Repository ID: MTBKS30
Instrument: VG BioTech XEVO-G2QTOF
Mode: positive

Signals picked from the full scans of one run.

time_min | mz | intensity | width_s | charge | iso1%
11.50 | 333.165 | 1.3e2 | 3 | - | -
11.51 | 254.150 | 3.1e2 | 9 | - | -
11.51 | 942.630 | 2.9e2 | 8 | - | -
11.51 | 336.322 | 2.2e2 | 4 | - | -
11.52 | 167.033 | 4.1e2 | 6 | - | -
11.52 | 142.123 | 1.5e2 | 9 | - | -
11.52 | 275.122 | 1.5e2 | 9 | - | -
11.52 | 631.115 | 1.3e2 | 8 | - | -
11.53 | 111.091 | 2.3e2 | 8 | - | -
11.53 | 371.319 | 1.5e2 | 8 | - | -
11.53 | 375.213 | 1.5e2 | 14 | - | -
11.53 | 900.601 | 1.3e2 | 9 | - | -
11.53 | 610.193 | 1.2e2 | 9 | - | -
11.55 | 525.233 | 2.8e2 | 10 | - | -
11.55 | 832.627 | 2.1e2 | 9 | - | -
11.55 | 876.650 | 1.7e2 | 9 | - | -
11.55 | 189.960 | 1.3e2 | 8 | - | -
11.55 | 339.338 | 1.3e2 | 9 | - | -
11.55 | 566.152 | 1.3e2 | 9 | - | -
11.57 | 182.194 | 2.5e2 | 8 | - | -
11.57 | 130.154 | 1.9e2 | 10 | - | -
11.57 | 234.962 | 1.9e2 | 14 | - | -
11.57 | 943.615 | 1.6e2 | 10 | - | -
11.61 | 788.624 | 3.2e2 | 9 | - | -
11.61 | 657.552 | 1.7e2 | 6 | - | -
11.61 | 745.599 | 1.3e2 | 7 | - | -
11.63 | 524.452 | 4.3e2 | 5 | - | -
11.63 | 635.421 | 3.2e2 | 12 | - | -
11.64 | 811.539 | 3.8e2 | 13 | - | -
11.64 | 254.155 | 2.8e2 | 6 | - | -
11.64 | 458.332 | 2.5e2 | 7 | - | -
11.64 | 591.392 | 2.0e2 | 4 | - | -
11.64 | 399.196 | 1.9e2 | 8 | - | -
11.64 | 503.339 | 1.8e2 | 11 | - | -
11.66 | 464.430 | 2.7e2 | 4 | - | -
11.66 | 480.419 | 1.8e2 | 9 | - | -
11.66 | 788.596 | 1.3e2 | 6 | - | -
11.67 | 236.147 | 2.8e2 | 11 | - | -
11.67 | 381.164 | 2.7e2 | 10 | - | -
11.67 | 413.183 | 1.8e2 | 11 | - | -
11.67 | 102.071 | 1.8e2 | 14 | - | -
11.67 | 224.161 | 1.5e2 | 10 | - | -
11.69 | 656.540 | 3.4e2 | 14 | - | -
11.69 | 565.155 | 2.4e2 | 17 | - | -
11.69 | 337.211 | 1.6e2 | 6 | - | -
11.70 | 284.329 | 2.4e2 | 5 | - | -
11.70 | 898.576 | 1.7e2 | 6 | - | -
11.70 | 231.096 | 1.6e2 | 14 | - | -
11.73 | 351.192 | 4.5e2 | 6 | - | -
11.73 | 236.965 | 2.0e2 | 6 | - | -
11.73 | 189.958 | 1.9e2 | 4 | - | -
11.73 | 509.236 | 1.3e2 | 16 | - | -
11.74 | 335.201 | 4.7e2 | 11 | - | -
11.74 | 365.176 | 3.9e2 | 7 | - | -
11.74 | 233.081 | 3.5e2 | 5 | - | -
11.74 | 363.147 | 2.3e2 | 4 | - | -
11.74 | 457.338 | 2.2e2 | 7 | - | -
11.74 | 277.110 | 1.6e2 | 5 | - | -
11.74 | 112.088 | 1.4e2 | 7 | - | -
11.74 | 399.175 | 1.4e2 | 15 | - | -
11.74 | 401.199 | 1.3e2 | 7 | - | -
11.74 | 568.470 | 1.3e2 | 4 | - | -
11.74 | 633.423 | 4.5e2 | 4 | - | -
11.74 | 419.324 | 2.7e2 | 8 | 1 | 43
11.74 | 235.180 | 2.4e2 | 8 | - | -
11.74 | 142.121 | 1.6e2 | 7 | - | -
11.74 | 321.136 | 1.6e2 | 4 | - | -
11.74 | 86.078 | 1.4e2 | 7 | - | -
11.74 | 224.158 | 1.3e2 | 2 | - | -
11.74 | 337.216 | 1.3e2 | 4 | - | -
11.75 | 242.289 | 2.4e2 | 5 | - | -
11.75 | 347.181 | 2.3e2 | 4 | - | -
11.75 | 810.559 | 2.2e2 | 3 | - | -
11.75 | 79.019 | 2.1e2 | 2 | - | -
11.75 | 235.133 | 1.6e2 | 4 | - | -
11.76 | 124.086 | 4.7e2 | 23 | - | -
11.76 | 171.153 | 3.5e2 | 4 | - | -
11.76 | 565.145 | 2.6e2 | 6 | - | -
11.76 | 111.093 | 1.8e2 | 9 | - | -
11.76 | 422.296 | 1.7e2 | 3 | - | -
11.76 | 150.919 | 1.5e2 | 7 | - | -
11.76 | 179.064 | 1.4e2 | 8 | - | -
11.77 | 207.157 | 3.5e2 | 4 | - | -
11.77 | 254.152 | 3.3e2 | 8 | - | -
11.77 | 142.097 | 1.4e2 | 5 | - | -
11.77 | 459.304 | 1.3e2 | 4 | - | -
11.78 | 275.126 | 2.2e2 | 9 | - | -
11.78 | 191.960 | 2.1e2 | 15 | - | -
11.78 | 240.161 | 1.7e2 | 13 | - | -
11.78 | 187.128 | 1.6e2 | 4 | - | -
11.79 | 171.145 | 3.8e2 | 3 | - | -
11.79 | 79.023 | 2.2e2 | 4 | - | -
11.79 | 355.408 | 1.8e2 | 4 | - | -
11.79 | 525.223 | 1.7e2 | 4 | - | -
11.79 | 240.157 | 1.6e2 | 3 | - | -
11.79 | 277.104 | 1.6e2 | 6 | - | -
11.79 | 837.509 | 1.2e2 | 9 | - | -
11.80 | 365.169 | 4.7e2 | 13 | - | -
11.80 | 236.146 | 3.0e2 | 4 | - | -
11.80 | 317.129 | 1.3e2 | 5 | - | -
11.80 | 433.329 | 1.2e2 | 8 | - | -
11.80 | 207.160 | 2.4e2 | 8 | - | -
11.80 | 234.965 | 2.2e2 | 4 | - | -
11.80 | 102.073 | 1.6e2 | 12 | - | -
11.80 | 142.100 | 1.6e2 | 3 | - | -
11.80 | 731.132 | 1.5e2 | 12 | - | -
11.80 | 639.414 | 1.3e2 | 3 | - | -
11.80 | 855.556 | 1.3e2 | 5 | - | -
11.81 | 349.172 | 3.6e2 | 4 | - | -
11.81 | 111.019 | 2.0e2 | 7 | - | -
11.81 | 336.203 | 1.6e2 | 5 | - | -
11.81 | 139.914 | 1.6e2 | 8 | - | -
11.81 | 224.165 | 1.6e2 | 8 | - | -
11.81 | 130.153 | 1.5e2 | 3 | - | -
11.81 | 766.532 | 1.4e2 | 4 | - | -
11.82 | 399.199 | 3.0e2 | 11 | - | -
11.82 | 391.287 | 1.5e2 | 3 | - | -
11.82 | 611.339 | 1.4e2 | 5 | - | -
11.83 | 171.148 | 4.0e2 | 4 | - | -
11.83 | 129.066 | 2.1e2 | 2 | - | -
11.83 | 638.406 | 2.1e2 | 6 | - | -
11.83 | 501.346 | 1.5e2 | 6 | - | -
11.84 | 337.211 | 1.8e2 | 7 | - | -
11.84 | 353.212 | 1.6e2 | 4 | - | -
11.84 | 251.186 | 2.4e2 | 32 | - | -
11.84 | 422.305 | 1.9e2 | 7 | - | -
11.84 | 275.129 | 1.5e2 | 9 | - | -
11.84 | 103.132 | 1.5e2 | 7 | - | -
11.84 | 145.982 | 1.3e2 | 5 | - | -
11.85 | 351.198 | 2.9e2 | 10 | - | -
11.85 | 121.067 | 2.7e2 | 7 | - | -
11.85 | 347.186 | 2.0e2 | 8 | - | -
11.85 | 766.512 | 1.3e2 | 8 | - | -
11.88 | 367.189 | 3.7e2 | 9 | - | -
11.88 | 242.286 | 3.5e2 | 3 | - | -
11.88 | 136.023 | 2.0e2 | 8 | - | -
11.89 | 170.096 | 3.1e2 | 5 | - | -
11.89 | 457.266 | 1.5e2 | 7 | - | -
11.90 | 353.207 | 3.2e2 | 3 | - | -
11.90 | 441.266 | 2.0e2 | 2 | - | -
11.90 | 103.954 | 1.9e2 | 10 | - | -
11.90 | 471.291 | 1.5e2 | 9 | - | -
11.90 | 545.375 | 1.4e2 | 5 | - | -
11.91 | 254.154 | 4.1e2 | 7 | - | -
11.91 | 289.147 | 4.1e2 | 5 | - | -
11.91 | 837.522 | 2.5e2 | 3 | - | -
11.91 | 88.076 | 1.6e2 | 7 | - | -
11.92 | 122.925 | 2.1e2 | 7 | - | -
11.92 | 236.149 | 1.7e2 | 7 | - | -
11.92 | 228.200 | 1.6e2 | 3 | - | -
11.92 | 100.076 | 1.6e2 | 18 | - | -
11.93 | 375.207 | 1.8e2 | 2 | - | -
11.94 | 234.964 | 3.3e2 | 3 | - | -
11.94 | 284.333 | 2.8e2 | 6 | - | -
11.94 | 331.153 | 1.8e2 | 9 | - | -
11.94 | 275.125 | 1.4e2 | 8 | - | -
11.94 | 431.180 | 1.2e2 | 5 | - | -
11.95 | 391.283 | 2.0e2 | 14 | - | -
11.95 | 883.581 | 1.6e2 | 6 | - | -
11.95 | 565.157 | 1.6e2 | 8 | - | -
11.95 | 355.411 | 1.5e2 | 12 | - | -
11.95 | 721.473 | 1.4e2 | 11 | - | -
11.95 | 399.190 | 2.2e2 | 6 | - | -
11.95 | 79.022 | 1.7e2 | 7 | - | -
11.95 | 383.183 | 1.6e2 | 10 | - | -
11.95 | 678.458 | 1.2e2 | 12 | - | -
11.97 | 565.141 | 2.3e2 | 15 | - | -
11.97 | 170.094 | 2.2e2 | 3 | - | -
11.97 | 229.142 | 1.7e2 | 8 | - | -
11.97 | 970.662 | 2.1e2 | 8 | - | -
11.97 | 191.960 | 2.1e2 | 8 | - | -
11.97 | 413.171 | 1.8e2 | 6 | - | -
11.97 | 795.561 | 1.4e2 | 5 | - | -
11.97 | 369.185 | 1.4e2 | 4 | - | -
11.97 | 158.153 | 1.3e2 | 4 | - | -
11.97 | 428.999 | 1.3e2 | 7 | - | -
11.97 | 139.916 | 1.3e2 | 6 | - | -
11.99 | 839.564 | 3.3e2 | 7 | - | -
11.99 | 860.666 | 2.1e2 | 6 | - | -
11.99 | 189.961 | 1.7e2 | 13 | - | -
11.99 | 207.153 | 1.6e2 | 7 | - | -
11.99 | 128.107 | 1.4e2 | 7 | - | -
11.99 | 234.956 | 1.2e2 | 5 | - | -
12.01 | 816.633 | 2.1e2 | 4 | - | -
12.01 | 111.018 | 1.7e2 | 5 | - | -
12.01 | 860.653 | 1.5e2 | 7 | - | -
12.03 | 596.501 | 3.0e2 | 4 | - | -
12.03 | 772.609 | 2.4e2 | 6 | 1 | 78
12.03 | 235.134 | 1.4e2 | 6 | - | -
12.03 | 765.507 | 1.2e2 | 6 | - | -
12.03 | 882.605 | 4.0e2 | 5 | - | -
12.03 | 121.063 | 3.6e2 | 6 | - | -
12.03 | 728.589 | 3.3e2 | 10 | 1 | 44
12.03 | 182.190 | 2.5e2 | 17 | - | -
12.03 | 969.633 | 2.4e2 | 8 | - | -
12.03 | 111.089 | 2.4e2 | 5 | - | -
12.03 | 235.184 | 1.7e2 | 11 | - | -
12.04 | 882.595 | 3.6e2 | 11 | - | -
12.04 | 529.373 | 2.6e2 | 2 | - | -
12.04 | 182.193 | 2.6e2 | 9 | - | -
12.04 | 381.166 | 2.4e2 | 2 | - | -
12.04 | 707.479 | 2.0e2 | 3 | - | -
12.04 | 429.237 | 2.0e2 | 4 | - | -
12.04 | 552.491 | 1.8e2 | 4 | - | -
12.04 | 441.261 | 1.4e2 | 2 | - | -
12.04 | 860.689 | 1.3e2 | 6 | - | -
12.05 | 839.582 | 2.1e2 | 3 | - | -
12.05 | 728.603 | 2.0e2 | 3 | - | -
12.05 | 331.150 | 1.8e2 | 8 | - | -
12.05 | 142.123 | 1.3e2 | 6 | - | -
12.06 | 573.397 | 4.1e2 | 6 | - | -
12.06 | 234.961 | 3.3e2 | 12 | - | -
12.06 | 284.328 | 2.9e2 | 5 | - | -
12.06 | 619.440 | 2.0e2 | 5 | - | -
12.06 | 853.562 | 1.9e2 | 3 | - | -
12.06 | 926.595 | 1.4e2 | 10 | - | -
12.06 | 273.111 | 1.3e2 | 3 | - | -
12.07 | 236.964 | 3.2e2 | 19 | - | -
12.07 | 795.545 | 2.6e2 | 4 | - | -
12.07 | 618.457 | 2.2e2 | 4 | - | -
12.07 | 136.020 | 1.8e2 | 9 | - | -
12.07 | 969.655 | 1.5e2 | 6 | - | -
12.07 | 151.096 | 1.3e2 | 9 | - | -
12.07 | 224.164 | 1.3e2 | 9 | - | -
12.07 | 365.149 | 1.3e2 | 3 | - | -
12.08 | 254.152 | 4.4e2 | 3 | - | -
12.08 | 130.156 | 3.8e2 | 4 | - | -
12.08 | 750.513 | 3.0e2 | 3 | - | -
12.08 | 279.095 | 2.2e2 | 7 | - | -
12.08 | 251.187 | 2.2e2 | 4 | - | -
12.08 | 772.622 | 1.7e2 | 4 | - | -
12.08 | 367.182 | 3.4e2 | 12 | - | -
12.08 | 207.159 | 3.2e2 | 21 | - | -
12.08 | 618.437 | 2.1e2 | 3 | - | -
12.08 | 525.239 | 1.2e2 | 3 | - | -
12.08 | 273.170 | 1.2e2 | 4 | - | -
12.09 | 662.467 | 3.8e2 | 7 | - | -
12.09 | 529.385 | 3.7e2 | 7 | 1 | 43
12.09 | 234.966 | 2.9e2 | 9 | - | -
12.09 | 365.162 | 2.6e2 | 6 | 1 | 26
12.09 | 441.330 | 2.6e2 | 6 | - | -
12.09 | 170.096 | 2.5e2 | 6 | - | -
12.09 | 399.201 | 1.9e2 | 4 | - | -
12.09 | 574.425 | 1.9e2 | 4 | - | -
12.09 | 706.473 | 1.3e2 | 3 | - | -
12.09 | 345.036 | 1.2e2 | 9 | - | -
12.10 | 705.506 | 4.7e2 | 3 | - | -
12.10 | 367.193 | 4.1e2 | 4 | - | -
12.10 | 617.425 | 3.1e2 | 4 | - | -
12.10 | 191.957 | 2.2e2 | 8 | - | -
12.10 | 207.155 | 2.1e2 | 6 | - | -
12.10 | 794.554 | 1.8e2 | 6 | - | -
12.10 | 279.089 | 1.4e2 | 11 | - | -
12.10 | 508.447 | 1.3e2 | 6 | - | -
12.11 | 485.357 | 3.0e2 | 3 | - | -
12.11 | 441.341 | 2.6e2 | 3 | - | -
12.11 | 284.331 | 2.5e2 | 6 | - | -
12.11 | 121.067 | 2.0e2 | 4 | - | -
12.11 | 750.542 | 1.9e2 | 2 | - | -
12.11 | 88.076 | 1.6e2 | 5 | - | -
12.11 | 122.925 | 1.5e2 | 8 | - | -
12.11 | 422.301 | 1.5e2 | 5 | - | -
12.12 | 347.181 | 2.8e2 | 7 | - | -
12.12 | 338.345 | 2.8e2 | 7 | - | -
12.12 | 240.159 | 1.9e2 | 13 | - | -
12.12 | 114.092 | 1.6e2 | 6 | - | -
12.12 | 379.148 | 1.3e2 | 9 | - | -
12.13 | 427.382 | 4.2e2 | 8 | - | -
12.13 | 552.479 | 2.9e2 | 3 | - | -
12.13 | 331.155 | 1.6e2 | 4 | - | -
12.13 | 401.209 | 1.2e2 | 5 | - | -
12.16 | 399.190 | 1.9e2 | 10 | - | -
12.16 | 112.088 | 1.6e2 | 3 | - | -
12.16 | 86.081 | 1.4e2 | 5 | - | -
12.16 | 102.072 | 1.3e2 | 7 | - | -
12.17 | 427.376 | 4.3e2 | 8 | 1 | 45
12.17 | 236.966 | 3.2e2 | 4 | - | -
12.17 | 121.063 | 3.2e2 | 9 | - | -
12.17 | 565.137 | 2.6e2 | 4 | - | -
12.17 | 235.183 | 2.5e2 | 2 | - | -
12.18 | 254.152 | 3.8e2 | 5 | - | -
12.18 | 429.230 | 2.1e2 | 8 | - | -
12.18 | 467.331 | 1.5e2 | 7 | - | -
12.19 | 242.283 | 2.9e2 | 8 | - | -
12.19 | 353.213 | 2.5e2 | 8 | - | -
12.19 | 275.121 | 2.0e2 | 9 | - | -
12.19 | 121.066 | 1.6e2 | 4 | - | -
12.19 | 472.434 | 1.4e2 | 7 | - | -
12.20 | 413.176 | 1.8e2 | 4 | - | -
12.20 | 391.289 | 1.6e2 | 8 | - | -
12.20 | 661.472 | 1.2e2 | 4 | - | -
12.21 | 365.170 | 2.4e2 | 5 | - | -
12.21 | 279.101 | 1.6e2 | 3 | - | -
12.21 | 111.091 | 1.6e2 | 4 | - | -
12.21 | 235.180 | 1.5e2 | 2 | - | -
12.21 | 273.166 | 1.4e2 | 7 | - | -
12.22 | 354.415 | 4.3e2 | 5 | - | -
12.22 | 124.090 | 3.0e2 | 4 | - | -
12.22 | 254.148 | 2.1e2 | 7 | - | -
12.22 | 187.121 | 1.7e2 | 8 | - | -
12.22 | 142.119 | 1.3e2 | 3 | - | -
12.22 | 354.407 | 4.2e2 | 3 | - | -
12.22 | 275.129 | 2.0e2 | 11 | - | -
12.22 | 116.107 | 1.4e2 | 4 | - | -
12.22 | 626.664 | 1.3e2 | 5 | - | -
12.23 | 465.343 | 4.0e2 | 3 | - | -
12.23 | 385.196 | 2.5e2 | 3 | - | -
12.23 | 240.157 | 2.5e2 | 4 | - | -
12.23 | 149.021 | 1.5e2 | 8 | - | -
12.23 | 129.070 | 1.3e2 | 7 | - | -
12.24 | 236.961 | 3.6e2 | 10 | - | -
12.24 | 363.153 | 2.2e2 | 5 | - | -
12.24 | 102.076 | 1.6e2 | 9 | - | -
12.24 | 369.198 | 1.5e2 | 5 | - | -
12.25 | 279.106 | 1.2e2 | 5 | - | -
12.26 | 171.152 | 3.9e2 | 2 | - | -
12.26 | 236.136 | 1.6e2 | 6 | - | -
12.26 | 170.095 | 1.6e2 | 5 | - | -
12.26 | 112.088 | 1.6e2 | 7 | - | -
12.26 | 391.281 | 1.4e2 | 2 | - | -
12.26 | 349.190 | 3.1e2 | 4 | - | -
12.26 | 309.224 | 1.5e2 | 6 | - | -
12.26 | 525.221 | 1.4e2 | 4 | - | -
12.29 | 367.191 | 3.6e2 | 8 | - | -
12.29 | 363.159 | 2.3e2 | 10 | - | -
12.29 | 326.380 | 2.1e2 | 6 | - | -
12.29 | 352.197 | 1.6e2 | 5 | - | -
12.29 | 79.019 | 1.5e2 | 5 | - | -
12.29 | 111.022 | 1.2e2 | 4 | - | -
12.30 | 565.151 | 2.3e2 | 7 | - | -
12.30 | 422.311 | 1.3e2 | 5 | - | -
12.31 | 182.191 | 2.6e2 | 9 | - | -
12.31 | 284.332 | 2.2e2 | 6 | - | -
12.32 | 122.924 | 2.4e2 | 2 | - | -
12.32 | 251.181 | 2.1e2 | 5 | - | -
12.32 | 246.117 | 1.6e2 | 6 | - | -
12.32 | 365.158 | 1.5e2 | 2 | - | -
12.32 | 347.182 | 3.1e2 | 2 | - | -
12.32 | 279.097 | 2.5e2 | 4 | - | -
12.32 | 136.024 | 1.6e2 | 9 | - | -
12.33 | 277.987 | 1.5e2 | 5 | - | -
12.33 | 235.134 | 1.3e2 | 3 | - | -
12.33 | 277.103 | 1.3e2 | 7 | - | -
12.34 | 179.063 | 1.3e2 | 3 | - | -
12.35 | 353.200 | 2.1e2 | 4 | - | -
12.35 | 399.192 | 1.8e2 | 3 | - | -
12.35 | 102.089 | 1.6e2 | 5 | - | -
12.35 | 338.347 | 1.5e2 | 9 | - | -
12.35 | 355.418 | 1.4e2 | 3 | - | -
12.35 | 343.235 | 1.3e2 | 2 | - | -
12.36 | 428.994 | 1.8e2 | 6 | - | -
12.37 | 349.181 | 4.0e2 | 5 | - | -
12.37 | 381.169 | 2.9e2 | 3 | - | -
12.37 | 129.065 | 2.0e2 | 6 | - | -
12.37 | 139.915 | 1.8e2 | 8 | - | -
12.37 | 331.152 | 1.7e2 | 7 | - | -
12.38 | 365.174 | 4.7e2 | 2 | - | -
12.38 | 385.202 | 2.2e2 | 2 | - | -
12.38 | 338.339 | 1.8e2 | 9 | - | -
12.38 | 871.172 | 1.4e2 | 9 | 1 | 51
12.40 | 375.214 | 2.6e2 | 7 | - | -
12.40 | 279.094 | 1.8e2 | 5 | - | -
12.40 | 391.285 | 1.6e2 | 6 | - | -
12.40 | 138.091 | 1.6e2 | 15 | - | -
12.40 | 347.174 | 1.5e2 | 6 | - | -
12.40 | 765.506 | 1.2e2 | 11 | - | -
12.40 | 291.138 | 1.2e2 | 8 | - | -
12.41 | 246.121 | 1.5e2 | 5 | - | -
12.41 | 102.075 | 1.3e2 | 5 | - | -
12.44 | 367.187 | 4.8e2 | 8 | - | -
12.44 | 231.099 | 3.0e2 | 8 | - | -
12.44 | 112.086 | 2.8e2 | 10 | - | -
12.44 | 399.197 | 2.8e2 | 5 | - | -
12.44 | 236.962 | 4.2e2 | 22 | - | -
12.44 | 170.098 | 3.0e2 | 7 | - | -
12.44 | 383.196 | 1.2e2 | 4 | - | -
12.45 | 565.155 | 1.9e2 | 4 | - | -
12.45 | 383.181 | 1.8e2 | 6 | - | -
12.45 | 429.004 | 1.6e2 | 2 | - | -
12.45 | 399.177 | 1.4e2 | 5 | - | -
12.45 | 204.867 | 1.3e2 | 11 | - | -
12.46 | 557.102 | 4.8e2 | 1 | - | -
12.46 | 353.208 | 3.1e2 | 13 | - | -
12.46 | 187.126 | 2.6e2 | 3 | - | -
12.46 | 565.139 | 2.3e2 | 6 | - | -
12.46 | 251.183 | 2.1e2 | 4 | - | -
12.46 | 189.961 | 1.8e2 | 4 | - | -
12.46 | 415.181 | 1.3e2 | 6 | - | -
12.47 | 351.190 | 3.5e2 | 8 | - | -
12.47 | 275.126 | 2.6e2 | 11 | - | -
12.47 | 240.156 | 2.4e2 | 7 | - | -
12.47 | 100.076 | 1.6e2 | 4 | - | -
12.47 | 88.077 | 1.5e2 | 3 | - | -
12.47 | 142.123 | 1.4e2 | 1 | - | -
12.47 | 191.966 | 1.4e2 | 4 | - | -
12.47 | 317.140 | 1.3e2 | 3 | - | -
12.47 | 368.193 | 1.3e2 | 4 | - | -
12.48 | 565.148 | 2.2e2 | 4 | - | -
12.48 | 560.101 | 2.0e2 | 4 | - | -
12.48 | 721.493 | 1.4e2 | 10 | - | -
